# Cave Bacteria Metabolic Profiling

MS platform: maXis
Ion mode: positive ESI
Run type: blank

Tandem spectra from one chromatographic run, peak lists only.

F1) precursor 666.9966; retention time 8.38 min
- >40%: 622.029
- 10-40%: 623.028	542.001	540.005	622.137	351.860	565.183	421.023	526.222	582.769	450.893	585.541	398.065	418.983	248.917	397.950	329.393	380.132	214.910	344.239	318.127	439.273

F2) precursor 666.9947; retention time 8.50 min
- >40%: 622.027
- 10-40%: 623.035	558.015	555.157	311.837	602.015	540.005	539.011	113.089	277.952	533.235	170.127	585.931	137.080	624.031	157.084	473.342	396.784	461.007	541.011	253.989	258.127

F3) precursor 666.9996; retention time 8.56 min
- >40%: 622.026
- 10-40%: 539.996	623.030	602.027	323.235	436.167
- <10%: 412.377	276.978	353.943	540.997	125.991	473.005	129.105	622.201	316.123	440.236	624.035	404.395	425.153	291.875	457.272	475.988

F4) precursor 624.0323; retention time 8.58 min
- >40%: 622.029
- 10-40%: 540.005
- <10%: 477.988

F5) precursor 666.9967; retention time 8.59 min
- >40%: 622.026
- 10-40%: 623.035	540.016	622.142	624.044
- <10%: 346.862	424.041	477.980	228.103	490.428	270.016	583.504	474.017	176.972	277.078	503.041	547.438	314.211	316.884	479.215	191.066	457.463

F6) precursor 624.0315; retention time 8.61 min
- >40%: 622.029
- 10-40%: 540.004
- <10%: 477.987

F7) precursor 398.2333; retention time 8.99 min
- >40%: 115.959
- 10-40%: 133.968	331.947	373.962	393.968	247.931
- <10%: 316.980	309.952	212.914	295.974	245.936	395.966	277.963	285.943	113.963	291.937	353.963	256.882	290.925	326.983	229.919	375.963

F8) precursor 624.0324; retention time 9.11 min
- >40%: 622.029
- 10-40%: 540.005
- <10%: 477.988

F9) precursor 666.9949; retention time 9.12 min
- >40%: 622.024
- 10-40%: 623.029	540.004
- <10%: 582.003	246.914	313.140	309.031	477.988	331.970	103.007	415.974	621.923	363.058	413.973	247.933	277.021	471.350	456.974	510.841	558.015	290.003	560.269

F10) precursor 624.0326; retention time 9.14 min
- >40%: 622.029
- 10-40%: 540.005
- <10%: 477.988	558.014

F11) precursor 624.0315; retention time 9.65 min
- >40%: 622.029
- 10-40%: 540.005
- <10%: 477.988	558.014

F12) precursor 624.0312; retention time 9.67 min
- >40%: 622.029
- 10-40%: 540.005
- <10%: 477.988

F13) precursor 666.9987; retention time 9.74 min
- >40%: 622.029
- 10-40%: 623.025	437.808	409.987	118.070	539.997	125.994	392.236	251.013	349.306	446.145	493.029	213.081	392.989	232.128	199.036	427.270	482.161	227.110	295.195	419.695	508.203

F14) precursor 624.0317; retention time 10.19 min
- >40%: 622.029
- 10-40%: 540.004
- <10%: 477.988

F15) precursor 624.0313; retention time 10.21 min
- >40%: 622.029
- 10-40%: 540.005
- <10%: 477.988

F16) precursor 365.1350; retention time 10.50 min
- >40%: 365.135
- 10-40%: 327.224	245.190	187.150	323.196	135.116	109.100	317.213	349.311	331.228	180.982	327.193	207.035	149.025	322.342	226.135	215.134	255.159	123.051	204.178	258.229	323.260

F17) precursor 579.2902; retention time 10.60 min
- >40%: 301.141
- 10-40%: 302.142	327.233
- <10%: 328.229	277.214	303.152	274.994	171.119	355.182	192.228	321.241	121.109	148.985	351.245	439.498	303.237	305.207	445.170	217.101	307.228	409.162	452.127

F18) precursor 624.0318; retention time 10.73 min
- >40%: 622.028
- 10-40%: 540.004
- <10%: 477.987

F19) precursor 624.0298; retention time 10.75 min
- >40%: 622.029
- 10-40%: 540.003

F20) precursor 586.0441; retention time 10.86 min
- >40%: 558.016
- 10-40%: 455.986	586.043	475.988	303.310	539.997	259.169	301.139	400.149	560.035	293.207	311.254	164.155	218.145	310.091	319.265	412.005	305.241	348.148
- <10%: 288.985	394.961	195.137

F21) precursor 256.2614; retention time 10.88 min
- >40%: 256.260
- 10-40%: 102.093	147.115
- <10%: 162.988	135.086	155.081	117.072	187.111	172.085	105.058	196.113	128.111	238.148	133.974	214.129	143.081	112.083	167.082	182.072	98.062	181.105	202.166

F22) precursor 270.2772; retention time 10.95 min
- >40%: 270.279	189.161	131.087	149.130	258.201	97.064	133.098	123.077	163.111	135.116	147.113	211.115	172.082
- 10-40%: 201.160	159.116	213.136	227.141	171.117	199.105	174.868	149.095	95.085

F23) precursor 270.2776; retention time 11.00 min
- >40%: 270.276	258.197	145.101	163.109	111.079	133.101	173.094	175.149
- 10-40%: 105.069	175.112	201.162	121.099	256.184	157.099	159.113	188.116	135.080	215.141	161.132	169.098	171.117	161.095

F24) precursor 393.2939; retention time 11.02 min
- >40%: 149.023
- 10-40%: 393.300	150.027
- <10%: 350.239	322.251	121.029	86.872	391.364	281.175	107.085	158.971	195.135	118.040	319.223	109.104	206.117	391.274	123.121	134.093	223.203	345.243	289.245

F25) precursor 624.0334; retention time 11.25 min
- >40%: 622.028
- 10-40%: 540.006
- <10%: 477.987	558.014

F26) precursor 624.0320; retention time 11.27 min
- >40%: 622.029
- 10-40%: 540.005
- <10%: 477.989	393.970	558.014

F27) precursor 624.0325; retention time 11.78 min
- >40%: 622.029
- 10-40%: 540.005
- <10%: 477.988	558.015

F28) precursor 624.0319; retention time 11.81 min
- >40%: 622.029
- 10-40%: 540.004
- <10%: 477.988	393.969	558.015

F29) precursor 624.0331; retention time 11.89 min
- >40%: 622.029
- 10-40%: 540.006
- <10%: 477.989	558.013

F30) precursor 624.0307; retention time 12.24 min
- >40%: 622.029
- 10-40%: 540.005
- <10%: 477.988	558.016

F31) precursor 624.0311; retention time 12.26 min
- >40%: 622.029
- 10-40%: 540.005
- <10%: 477.988	558.014

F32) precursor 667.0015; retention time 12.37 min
- >40%: 622.027
- 10-40%: 623.027	622.399	602.028	391.166	233.909
- <10%: 129.110	295.212	259.089	339.245	346.230	327.170	400.774	431.459	437.903	415.142	614.815	353.971	364.863	534.328	286.928	355.812

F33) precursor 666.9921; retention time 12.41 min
- >40%: 622.029
- 10-40%: 623.029	602.015	585.248	599.368	510.291
- <10%: 474.900	263.033	308.340	357.219	583.203	152.954	315.156	540.011	423.998	638.776	662.867	664.398	329.205	351.043	212.098	241.077

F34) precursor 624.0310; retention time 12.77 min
- >40%: 622.029
- 10-40%: 540.004
- <10%: 477.988

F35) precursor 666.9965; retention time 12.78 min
- >40%: 622.026
- 10-40%: 623.032	540.006	602.023
- <10%: 477.985	240.907	413.987	445.020	435.021	323.217	337.176	194.865	629.486	314.182	558.015	288.077	411.989	615.210	346.130	268.040	343.786	234.923

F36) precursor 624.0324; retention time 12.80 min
- >40%: 622.029
- 10-40%: 540.005
- <10%: 477.988

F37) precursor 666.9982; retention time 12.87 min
- >40%: 622.025
- 10-40%: 623.034	540.001	602.013	628.969
- <10%: 230.897	415.979	534.183	475.989	531.318	648.980	305.286	455.971	589.352	406.741	433.944	609.813	618.028	416.812	460.973	623.108	401.263

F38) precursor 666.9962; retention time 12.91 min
- >40%: 622.026
- 10-40%: 540.003	623.033	477.987
- <10%: 602.024	413.968	558.011	277.912	210.832	214.013	622.118	434.097	312.926	294.922	582.007	341.813	145.016	480.744	421.758	587.766	372.930	540.987

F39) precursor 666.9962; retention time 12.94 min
- >40%: 622.025
- 10-40%: 623.026	540.004
- <10%: 602.009	331.964	431.736	558.020	623.138	530.736	288.938	415.126	657.999	364.085	582.028	395.965	590.631	622.151	648.974	199.159	211.132	324.820	604.303

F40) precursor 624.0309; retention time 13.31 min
- >40%: 622.029
- 10-40%: 540.005
- <10%: 477.988	558.014

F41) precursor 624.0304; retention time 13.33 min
- >40%: 622.029
- 10-40%: 540.004
- <10%: 477.988

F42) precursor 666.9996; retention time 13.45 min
- >40%: 622.027
- 10-40%: 540.001	623.027	405.019	343.086	415.856
- <10%: 492.279	136.081	265.145	317.043	161.020	388.133	274.862	245.137	583.326	211.147	289.050	450.231	650.110	628.818	129.103	228.911

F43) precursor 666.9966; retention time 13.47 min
- >40%: 622.026
- 10-40%: 623.031	539.998	330.237	621.096	317.060
- <10%: 486.330	554.806	174.130	278.151	504.888	552.323	572.812	274.944	381.124	143.031	185.949	231.127	279.153	356.896	393.963	413.771

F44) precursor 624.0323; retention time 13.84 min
- >40%: 622.029
- 10-40%: 540.005
- <10%: 477.987

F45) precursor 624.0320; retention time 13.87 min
- >40%: 622.029
- 10-40%: 540.004
- <10%: 477.988	558.016

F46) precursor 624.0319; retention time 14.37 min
- >40%: 622.029
- 10-40%: 540.004
- <10%: 477.988	558.015

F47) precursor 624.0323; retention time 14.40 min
- >40%: 622.029
- 10-40%: 540.005
- <10%: 477.988	558.015

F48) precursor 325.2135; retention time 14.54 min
- >40%: 325.214
- 10-40%: 145.123	323.194	177.160	194.197	142.079	270.239	111.115	323.135	147.113	164.148	134.108	211.104	229.209	135.083	128.152	155.080	95.086	121.102	183.074	197.095	209.999

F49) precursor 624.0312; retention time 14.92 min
- >40%: 622.028
- 10-40%: 540.004
- <10%: 477.988

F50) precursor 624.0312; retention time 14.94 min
- >40%: 622.028
- 10-40%: 540.004
- <10%: 477.987

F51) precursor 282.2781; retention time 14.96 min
- >40%: 213.128	197.135	134.097	149.130	150.026	177.129	169.102	243.175	171.081	145.065	155.082	183.111	212.117	253.156	143.086	149.019	109.103
- 10-40%: 179.107	107.092	131.087	257.185	171.120

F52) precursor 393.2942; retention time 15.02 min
- >40%: 149.022
- 10-40%: 150.026	393.292	167.035	121.026
- <10%: 164.089	211.101	255.207	391.313	211.141	345.206	229.154	154.161	123.081	265.087	322.251	149.128	247.166	311.163	107.073	380.135	127.071

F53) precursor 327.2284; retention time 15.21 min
- >40%: 327.230
- 10-40%: 261.893	232.860	245.187	185.148	325.213	116.976
- <10%: 191.143	286.319	222.109	246.896	243.883	216.873	191.182	256.269	282.157	115.965	285.285	187.114	270.275	210.888	286.144

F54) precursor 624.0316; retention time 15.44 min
- >40%: 622.028
- 10-40%: 540.005
- <10%: 477.988

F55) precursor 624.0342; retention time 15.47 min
- >40%: 622.029
- 10-40%: 540.005
- <10%: 477.988	558.016	475.993

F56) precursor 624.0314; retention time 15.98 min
- >40%: 622.029
- 10-40%: 540.005
- <10%: 477.988	558.015

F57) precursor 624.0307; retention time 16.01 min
- >40%: 622.029
- 10-40%: 540.005
- <10%: 477.988

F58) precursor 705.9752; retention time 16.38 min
- >40%: 644.007
- 10-40%: 645.006	602.021	622.024	655.447	211.037	488.349	205.079	607.156	393.064	245.925	314.179	510.860	685.953	394.969	565.585	104.063	658.326	231.907	310.802	375.214	244.119

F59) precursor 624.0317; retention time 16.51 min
- >40%: 622.029
- 10-40%: 540.005
- <10%: 477.989	558.015

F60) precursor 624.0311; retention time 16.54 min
- >40%: 622.029
- 10-40%: 540.005
- <10%: 477.988

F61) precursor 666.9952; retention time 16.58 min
- >40%: 622.027
- 10-40%: 623.032	540.003	602.030
- <10%: 476.422	582.012	389.878	324.891	342.096	300.172	169.135	605.966	158.095	509.190	318.787	334.299	567.719	203.109	278.171	403.976	329.837	385.257

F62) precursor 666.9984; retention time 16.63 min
- >40%: 622.025
- 10-40%: 540.007	602.018	623.029
- <10%: 243.066	393.977	407.166	120.081	432.422	552.786	288.854	458.968	127.990	430.444	378.243	465.084	547.187	445.196	624.037	270.196	274.929	410.941

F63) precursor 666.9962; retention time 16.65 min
- >40%: 622.028
- 10-40%: 623.025	540.004	624.032
- <10%: 602.019	622.201	475.990	207.123	415.904	119.077	258.242	400.877	315.961	141.100	229.134	621.703	200.058	396.705	581.292	265.952	259.134	345.827
